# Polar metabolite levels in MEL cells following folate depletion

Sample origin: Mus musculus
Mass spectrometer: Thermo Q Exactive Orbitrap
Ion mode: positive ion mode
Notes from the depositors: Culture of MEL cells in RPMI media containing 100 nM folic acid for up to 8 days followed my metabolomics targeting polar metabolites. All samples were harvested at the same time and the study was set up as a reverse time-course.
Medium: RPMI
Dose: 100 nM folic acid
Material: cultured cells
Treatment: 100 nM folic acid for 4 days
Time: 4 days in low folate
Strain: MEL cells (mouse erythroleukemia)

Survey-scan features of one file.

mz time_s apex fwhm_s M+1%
175.058 852 1.4e5 9 -
253.096 852 8.9e4 23 -
215.223 852 8.8e4 43 -
112.112 852 8.3e4 37 -
91.743 852 7.1e4 10 -
140.126 854 9.9e4 338 -
145.108 857 3.9e5 25 -
129.113 857 2.5e5 18 -
763.324 857 9.2e4 6 -
241.065 857 8.9e4 20 -
197.017 857 6.6e4 10 -
252.144 857 5.6e4 4 -
256.030 857 5.5e4 4 -
70.065 858 5.0e5 7 -
174.088 858 2.1e5 23 -
238.115 858 1.5e5 26 -
184.130 858 1.4e5 21 -
292.198 858 8.8e4 19 -
114.055 858 7.1e4 35 -
219.109 860 5.9e5 19 -
219.083 860 4.0e5 25 -
146.092 860 2.6e5 21 -
203.223 860 2.5e5 35 -
779.700 860 2.1e5 13 -
393.194 860 1.8e5 14 -
254.092 860 1.4e5 25 -
207.109 860 1.1e5 19 -
91.743 860 8.7e4 19 -
235.098 860 7.1e4 9 -
228.232 860 6.7e4 277 -
386.206 860 4.9e5 13 18
112.087 861 5.9e5 20 -
158.092 861 5.4e5 23 -
184.124 861 4.4e5 29 -
173.103 861 3.6e5 22 -
116.071 861 3.6e5 26 -
131.101 861 1.5e5 22 -
148.108 861 1.3e5 19 -
715.059 861 1.2e5 7 -
235.056 861 1.2e5 18 -
157.108 861 9.2e4 25 -
241.154 861 7.1e4 241 -
322.992 861 5.8e4 4 -
371.212 863 4.2e5 15 13
779.336 863 2.3e5 7 -
359.238 863 2.2e5 12 -
136.103 863 1.4e5 21 -
558.986 863 8.7e4 7 -
580.956 863 8.5e4 12 -
415.176 863 6.8e4 13 -
779.609 864 2.5e5 7 -
779.790 864 1.9e5 7 -
175.195 864 1.3e5 15 -
175.041 864 1.2e5 7 -
247.176 864 9.3e4 19 -
396.214 864 6.3e4 4 -
259.075 864 5.5e4 12 -
175.182 866 2.2e5 10 -
428.036 866 2.1e5 13 -
213.075 866 1.3e5 20 -
991.802 866 9.5e4 7 -
381.220 866 7.6e4 14 -
185.118 866 6.5e4 18 -
391.052 866 6.4e4 25 -
344.227 866 6.0e4 4 -
138.105 867 4.8e5 21 -
128.082 867 1.0e5 26 -
175.044 867 9.4e4 10 -
75.076 867 6.7e4 9 -
539.992 867 5.9e4 16 -
252.144 867 5.9e4 9 -
210.196 869 2.3e5 324 -
179.090 869 1.1e5 19 -
175.127 870 6.8e5 10 -
714.475 870 1.7e5 13 -
779.699 870 1.4e5 7 -
175.112 871 5.4e5 12 -
202.180 871 4.3e5 535 -
175.129 871 1.6e5 25 -
857.265 871 8.2e4 6 -
185.136 871 5.6e4 10 -
356.243 871 5.6e4 12 -
779.609 873 1.4e5 6 -
217.191 873 9.0e4 256 -
175.135 873 7.2e4 6 -
182.165 874 2.1e5 329 -
153.051 874 6.4e4 249 -
245.233 876 1.5e5 56 -
252.665 876 7.5e4 16 -
175.042 876 7.3e4 7 -
155.107 876 7.2e4 170 -
129.113 876 7.2e4 7 -
158.118 876 6.9e4 262 -
185.184 876 6.5e4 108 -
714.893 877 2.1e5 6 -
120.102 877 6.5e4 140 -
75.100 879 2.4e5 359 -
252.163 882 2.7e5 21 -
779.337 882 8.2e4 9 -
180.087 882 8.0e4 79 -
